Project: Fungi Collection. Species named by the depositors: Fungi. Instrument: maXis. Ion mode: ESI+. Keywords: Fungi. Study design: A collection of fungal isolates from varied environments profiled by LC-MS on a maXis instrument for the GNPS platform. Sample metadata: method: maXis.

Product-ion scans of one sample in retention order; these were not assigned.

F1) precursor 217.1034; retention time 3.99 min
Mass	97.9948	98.9949	99.9808	106.9991	108.0009	116.0043	117.0031	117.9946	118.9968	125.0066	134.0392	137.0013	137.9968	140.0029	146.0044	147.0051	148.0022	159.0017	176.0096	176.9940	198.0917	198.9614
I	299	66	71	236	69	305	180	72	125	69	57	683	255	67	999	242	129	74	339	115	57	57

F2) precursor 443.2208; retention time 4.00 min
Mass	177.0837	178.0904	207.0981	251.1250	275.1438	277.0866	337.1602	347.2014	351.1620	365.0269	367.1708	381.1896	383.1934	413.2207	425.2638	443.2213
I	129	50	124	59	57	51	95	75	65	94	135	118	76	51	83	999

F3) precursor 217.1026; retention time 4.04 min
Mass	97.9955	98.9901	107.0001	108.0000	108.9998	109.9906	116.0038	116.9958	117.9924	125.0097	136.9995	137.9947	138.9940	146.0061	147.0045	148.0048	152.9919	176.0089	177.0034	217.1050
I	56	59	225	88	112	55	460	103	56	96	662	313	52	999	183	60	69	300	164	162

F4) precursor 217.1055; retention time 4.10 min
Mass	90.9862	97.9920	99.9954	106.9995	107.9992	108.9973	116.0047	125.0112	137.0021	137.9991	138.9953	139.9930	140.9961	146.0067	146.0507	147.0048	147.9891	148.0046	158.9996	176.0068	177.0023	217.1053
I	66	71	81	425	76	68	582	169	801	158	115	65	60	999	63	431	115	70	68	235	73	131

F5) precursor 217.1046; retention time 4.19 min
Mass	97.9950	99.9869	106.9993	107.9929	116.0050	116.9988	118.0034	125.0136	137.0005	137.9999	138.9978	140.0101	141.0031	146.0079	147.0013	148.0088	159.0016	176.0079	177.0064	177.9862	201.0002
I	286	65	606	69	653	124	56	147	937	118	77	102	83	999	142	60	56	317	103	108	69

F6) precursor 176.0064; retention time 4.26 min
Mass	90.9717	97.9955	98.9911	99.9855	99.9924	106.9994	107.9964	108.9920	109.9931	110.9946	116.0046	116.0775	117.0032	117.9987	125.0102	136.9985	137.9980	138.9965	146.0055	147.0063	147.9922	156.9615
I	33	497	84	33	39	648	99	113	44	36	999	42	136	47	124	817	236	57	847	218	78	62

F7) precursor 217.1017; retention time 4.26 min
Mass	97.9940	98.9906	99.9854	106.9981	107.9909	116.0051	117.0027	125.0139	136.9975	137.1056	137.9984	138.9435	138.9948	140.0111	146.0049	147.0047	147.9995	159.0033	169.0677	176.0072	177.0061	217.1011
I	208	172	59	339	76	478	181	58	475	61	219	54	88	117	999	377	72	71	72	288	215	204

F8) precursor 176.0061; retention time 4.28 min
Mass	97.9945	98.9962	106.9994	108.0000	108.9930	116.0059	117.0012	125.0100	134.9738	137.0011	137.9986	146.0068	147.0029
I	307	51	584	108	44	999	112	98	33	540	87	787	76

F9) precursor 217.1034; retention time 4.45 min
Mass	97.9936	99.9850	107.0010	107.9992	108.9928	116.0051	116.9949	125.0083	136.9990	137.9996	138.9956	140.0063	140.9989	146.0072	147.0034	147.9935	168.9416	176.0085	176.9978	178.9954	217.1017
I	385	56	369	96	59	640	64	139	449	122	132	51	94	999	229	152	82	280	125	74	264

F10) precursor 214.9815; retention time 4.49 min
Mass	97.9931	98.9845	99.9883	106.9991	107.9872	116.0045	117.0039	125.0089	126.0115	136.9986	137.0345	138.0017	140.9936	146.0057	147.0030	148.0047	176.0060	177.0056	177.9989
I	246	49	49	423	46	729	121	42	63	744	54	116	56	999	155	49	182	200	46

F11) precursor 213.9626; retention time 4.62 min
Mass	97.9933	98.9859	99.9826	106.9985	107.9872	108.9901	116.0044	117.0061	125.0075	136.9995	137.0449	137.0787	137.9955	146.0057	147.0069	176.0036	176.9980	212.1639
I	206	55	35	321	38	63	202	33	93	999	35	32	58	463	105	294	56	35

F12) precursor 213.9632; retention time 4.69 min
Mass	97.9918	99.9885	107.0009	116.0046	117.0025	125.0099	126.0156	136.9998	137.0457	137.9992	146.0063	147.0026	176.0057	177.0046
I	46	94	252	478	85	146	45	999	58	211	966	46	353	116

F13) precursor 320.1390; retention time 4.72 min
Mass	162.9702	163.9752	164.9667	165.9813	166.9676	180.9824	181.9902	182.9840	198.9924	240.9847	241.9949	242.9792	244.9827	258.9893	283.1334
I	999	119	130	54	51	499	151	105	60	778	124	114	95	85	112

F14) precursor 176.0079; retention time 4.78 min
Mass	89.9744	97.9939	98.9854	99.9885	106.9991	107.9959	108.9956	116.0041	117.0031	118.0037	118.9457	125.0079	126.0172	136.9997	137.9954	138.1563	140.0084	146.0063	147.0023	147.9998
I	41	469	44	81	977	191	71	999	78	71	43	76	43	578	191	42	81	794	151	78

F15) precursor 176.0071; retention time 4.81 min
Mass	89.9767	97.9954	98.9888	99.9897	106.9984	107.9963	116.0058	117.0026	117.9973	125.0098	129.9904	136.9997	137.9978	138.9964	139.0503	146.0059	147.0045	147.9981
I	30	490	36	54	848	72	934	75	44	51	53	574	78	80	33	999	154	51

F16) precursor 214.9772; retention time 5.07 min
Mass	97.9946	99.9885	107.0002	107.9946	116.0036	117.0001	125.0141	136.9991	137.0788	137.9994	138.9981	146.0057	146.9989	147.9960	155.0170	176.0065	177.0052
I	201	62	223	61	294	93	64	459	64	93	43	999	191	49	51	329	49

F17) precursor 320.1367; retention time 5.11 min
Mass	116.9708	162.9710	163.9827	164.9688	166.9711	180.9812	181.9824	182.9808	198.9929	240.9857	241.9915	242.9802	244.0007	259.0013	259.9814	260.9837
I	43	999	160	121	72	444	71	74	143	551	143	113	68	87	45	44

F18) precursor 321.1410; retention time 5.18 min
Mass	116.9601	134.9857	162.9725	163.9796	164.9674	165.9809	166.9697	180.9781	181.9862	182.9714	184.9740	198.9932	212.1594	240.9879	241.9978	242.9815	244.9781	259.9843	260.0164	260.9856	272.1731	319.1918
I	51	93	999	209	199	58	93	371	127	84	112	86	53	461	71	138	62	74	64	63	79	59

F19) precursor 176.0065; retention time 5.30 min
Mass	97.9955	98.9952	100.9979	107.0007	107.9957	116.0050	116.9920	125.0101	136.9998	137.9989	139.0008	145.9706	146.0062	147.0020	148.0074
I	407	62	48	776	35	999	63	154	471	65	40	33	699	148	95

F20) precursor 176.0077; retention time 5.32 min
Mass	89.0960	90.9832	97.9947	98.9899	99.9926	100.9868	106.9989	107.9969	108.9944	116.0063	116.9694	117.0013	117.9930	125.0085	137.0004	137.9184	137.9973	138.9945	146.0057	147.0018	148.0046	155.0127
I	45	40	531	35	116	42	819	65	75	837	38	57	36	69	728	55	147	40	999	148	58	36

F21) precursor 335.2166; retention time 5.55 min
Mass	101.9490	164.9385	179.9592	180.9067	197.9705	212.9435	215.9800	255.9229	256.9614	257.9750	333.1891	335.2157
I	272	48	324	71	296	53	72	51	47	209	104	999

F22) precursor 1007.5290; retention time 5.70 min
Mass	459.1511	512.2643	512.7562	513.2399	515.2633	516.2552	517.2508
I	73	135	124	49	999	291	245

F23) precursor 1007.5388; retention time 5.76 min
Mass	512.2502	512.7313	513.2410	514.7225	515.1588	515.2618	516.2261	516.2675	517.2393	517.2753	519.0119
I	265	213	48	48	44	999	300	443	49	101	41

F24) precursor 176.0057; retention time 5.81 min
Mass	90.9908	97.9940	107.0005	107.9924	108.9973	116.0047	117.0042	125.0053	126.0083	136.8916	136.9991	137.9987	138.9951	146.0054	147.0058	148.0596
I	31	211	458	75	57	999	40	124	45	48	408	120	45	882	148	35

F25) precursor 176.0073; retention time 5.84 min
Mass	97.9940	98.9946	101.0045	106.9989	107.9965	108.9919	110.0130	115.9319	116.0054	117.0020	125.0123	136.9998	137.9952	138.9981	146.0072	147.0024	147.8672	148.0060	156.9584
I	216	70	83	533	49	67	31	44	757	77	171	500	154	86	999	164	31	35	31

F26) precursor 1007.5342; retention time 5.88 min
Mass	506.2286	512.2524	512.7547	513.2514	513.5601	515.2633	516.2628	517.2644
I	35	285	180	74	45	999	466	58

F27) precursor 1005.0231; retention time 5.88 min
Mass	493.2302	512.1500	512.2506	512.7476	513.1937	513.2594	515.2664	516.2595	517.2190	519.2678	688.2686	758.3427	758.3971	758.8699
I	47	32	271	265	40	77	999	210	32	47	31	40	42	64

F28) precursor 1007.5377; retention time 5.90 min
Mass	511.2872	512.1918	512.2523	512.7538	513.2505	513.7375	515.2631	516.2593	517.2527	758.3998
I	34	60	124	100	51	68	999	379	80	34

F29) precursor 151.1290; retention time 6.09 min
Mass	99.0074	108.0149	120.0773	131.0035	134.0962	135.1000	136.0993	138.0165	139.0112	151.1284
I	105	93	148	92	428	999	139	168	79	318

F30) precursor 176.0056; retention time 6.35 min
Mass	89.9821	90.9862	97.9934	98.9939	99.9910	107.0004	108.0009	116.0053	117.0016	125.0080	127.0106	137.0004	137.9970	138.9887	146.0066	147.0069	148.0022
I	55	55	515	56	119	999	164	895	223	227	74	746	54	48	979	225	57

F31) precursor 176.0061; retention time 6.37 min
Mass	97.9959	98.9906	99.9880	106.9994	107.9984	108.9915	116.0056	117.0032	125.0052	137.0003	138.0014	138.9923	139.9828	146.0063	147.0060	156.9625
I	213	55	30	445	95	53	999	172	144	359	149	61	39	528	115	44

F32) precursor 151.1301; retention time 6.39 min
Mass	94.0687	100.0068	120.0839	131.0031	134.0974	135.1016	136.1066	138.0169	151.1300
I	70	76	69	75	487	999	264	169	284

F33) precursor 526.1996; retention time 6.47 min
Mass	117.0658	122.0590	145.0226	238.1233	239.1192	260.1079	264.0484	264.0782	291.9650	292.0938	353.1885	389.1336	390.1172
I	201	225	116	892	116	337	119	111	166	999	112	174	119

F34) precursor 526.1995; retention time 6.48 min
Mass	117.0690	122.0391	176.9848	238.1207	239.1265	244.0736	260.0877	260.1013	264.0712	265.0666	292.0940	293.0907	296.0582	300.0931	301.0754	344.0567	375.3210	389.1159	407.1625	413.2014	447.1236	449.1447
I	172	144	106	834	189	144	211	166	123	96	999	153	105	253	127	105	114	97	99	180	106	297

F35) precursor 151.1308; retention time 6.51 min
Mass	90.0047	99.0106	107.0710	120.0793	129.0107	130.9990	134.0962	135.1052	136.0989	138.0303	151.1282
I	97	109	191	184	97	111	689	999	149	102	334

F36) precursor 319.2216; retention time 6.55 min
Mass	105.0341	162.9711	163.9780	164.9740	180.9808	181.9917	198.9836	240.9901	242.0069	242.9877	258.9946	259.9911	319.2177
I	59	999	71	93	412	85	61	500	54	121	52	63	215

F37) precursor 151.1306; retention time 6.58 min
Mass	91.0505	107.0710	108.0208	120.0818	134.0937	135.1054	136.1054	138.0188	149.1198	151.1311
I	80	93	80	203	377	999	121	73	57	305

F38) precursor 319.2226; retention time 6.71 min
Mass	148.9485	162.9714	163.9619	163.9836	165.9667	180.9844	181.9919	182.9808	198.9840	199.0014	240.9857	241.9866	242.9855	243.9885	259.9828	260.0104	301.1971	319.2189
I	63	999	62	96	83	445	164	92	54	92	637	54	119	58	57	70	106	247

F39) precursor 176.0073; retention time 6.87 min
Mass	90.9818	97.9937	98.9866	100.9987	106.9990	108.0000	108.9922	116.0047	116.9985	125.0088	137.0005	137.9973	138.9900	146.0089	147.0019
I	45	126	50	46	246	85	90	579	172	48	531	88	39	999	67

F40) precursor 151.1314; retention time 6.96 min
Mass	106.0650	120.0830	121.0850	122.0922	132.0054	134.1000	135.1019	136.1061	139.0176	148.1127	151.1303
I	51	116	87	48	56	305	999	194	46	50	213

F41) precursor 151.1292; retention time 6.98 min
Mass	95.0832	107.0648	108.0103	120.0825	122.0959	134.0966	135.1032	136.1029	139.0173	151.1330
I	56	51	58	128	50	287	999	141	63	243

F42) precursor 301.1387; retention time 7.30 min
Mass	103.0121	118.9929	146.9963	165.0033	225.0053	226.0132	245.0743	301.1365
I	58	50	94	83	137	73	54	999

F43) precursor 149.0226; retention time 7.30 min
Mass	98.9957	106.0663	107.0738	119.0979	120.0821	121.0257	121.0876	131.0051	133.9634	134.0955	135.1031	136.0223	136.1077	149.0215
I	63	76	48	45	64	59	46	55	53	410	999	60	124	252

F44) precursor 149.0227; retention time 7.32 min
Mass	99.0109	105.9515	107.0707	108.0173	116.0061	120.0060	120.0807	121.0322	123.9613	124.9944	134.0965	135.1035	135.1527	136.0979	136.1101	138.0122	139.0120	149.0235
I	31	39	34	67	32	40	119	83	43	33	212	999	36	59	44	34	32	214

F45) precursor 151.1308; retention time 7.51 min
Mass	91.9975	99.0059	107.0713	108.0140	110.8731	120.0807	121.0830	132.0872	134.0952	135.1039	136.1097	138.0204	151.1292
I	58	84	82	51	59	181	38	47	334	999	204	104	278

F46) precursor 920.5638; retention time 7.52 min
Mass	381.1977	479.1921	677.9536	690.2428	700.4925	789.9565	790.0092	876.4742	902.5871	920.5745
I	160	149	156	241	243	190	346	144	149	999

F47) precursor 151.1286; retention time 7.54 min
Mass	108.0815	120.0809	134.0945	135.1032	136.1006	138.0158	139.0172	151.1290
I	49	128	265	999	125	39	49	273

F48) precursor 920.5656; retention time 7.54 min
Mass	539.1986	677.9806	789.9802	917.6355	920.5709
I	154	225	310	211	999

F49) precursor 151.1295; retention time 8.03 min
Mass	118.0714	120.0818	134.0942	135.1031	136.1091	151.1305
I	52	82	322	999	133	257

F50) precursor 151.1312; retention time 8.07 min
Mass	120.0746	121.0866	134.0959	135.1031	136.1049	137.1084	151.1298
I	84	85	256	999	139	36	108

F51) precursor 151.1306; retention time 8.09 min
Mass	106.0587	120.0795	134.0958	135.1040	136.1012	148.1051	151.1289
I	33	103	297	999	120	32	219

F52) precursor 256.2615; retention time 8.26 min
Mass	123.0571	138.0628	139.0870	140.1090	144.1316	151.0779	153.0584	154.0792	167.0793	168.0802	181.1519	195.1283	196.1164	197.1216	209.1267	210.1304	223.1448	224.1461	227.0878	238.1619	239.1690	256.2617
I	36	33	42	32	30	49	40	29	187	83	37	31	76	30	107	52	42	33	31	70	51	999

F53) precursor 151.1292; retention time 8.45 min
Mass	120.0818	134.0952	135.1028	136.1064	151.1294
I	90	371	999	101	246

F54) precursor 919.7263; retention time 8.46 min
Mass	317.2069	318.1994	321.2308	325.2110	601.5403	602.5131	623.4734	633.4638	637.4822	638.4834	639.4844	641.5038	677.9337	789.9085	789.9878	915.6961	915.7241	916.5612	916.6967	917.6303	917.6955	919.7147
I	263	438	347	229	314	311	474	214	559	290	522	317	365	223	435	253	483	302	477	362	999	860

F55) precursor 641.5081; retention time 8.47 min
Mass	111.1222	155.1073	207.0887	337.2654	338.2773	359.2588	361.2700	562.2449	638.3131	639.2966	639.3654	639.4968	641.5054
I	69	38	38	75	64	39	37	61	74	109	44	169	999

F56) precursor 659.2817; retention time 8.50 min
Mass	121.0985	183.1205	251.1824	304.2463	304.2729	305.2621	317.2249	321.2279	337.2744	375.2884	376.2999	377.2793	379.2818	380.2414	394.3198	395.2944	639.3068	655.5246	656.5087	657.4527	657.4974	659.2779
I	60	60	166	72	87	87	83	154	57	171	56	72	348	134	83	62	59	77	82	117	153	999

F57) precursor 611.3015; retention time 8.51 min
Mass	163.0656	329.1768	449.1959	449.2293	449.3284	473.2369	475.1825	485.2516	491.2174	515.2906	533.2838	534.2333	534.2917	535.2554	551.2854	552.2734	552.3120	553.2911	556.5007	593.4850	608.4763	611.2980
I	54	50	118	95	52	74	86	93	60	50	999	177	293	112	487	129	106	107	75	50	109	176

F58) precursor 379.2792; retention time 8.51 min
Mass	157.1050	173.1217	195.1161	237.1347	251.1752	252.1908	253.1716	254.1836	293.2085	303.2150	319.1165	321.2186	337.1800	377.1659	377.3144	379.2763
I	62	29	26	36	29	28	45	37	29	65	31	30	26	27	107	999

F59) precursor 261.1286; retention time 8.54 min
Mass	105.0734	134.0933	165.1657	181.1600	245.2291	261.1280
I	52	108	93	52	101	999

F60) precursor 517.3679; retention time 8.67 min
Mass	177.0871	178.0881	193.1182	207.0943	223.1289	253.1391	254.1357	283.1491	295.1860	296.1812	325.1913	326.1940	337.2304	367.2431	368.2425	371.2379	372.2420	373.2303	413.2848	414.2836	443.2933	485.3375
I	999	148	243	164	90	180	34	60	153	40	187	55	67	122	48	243	37	32	157	48	93	39
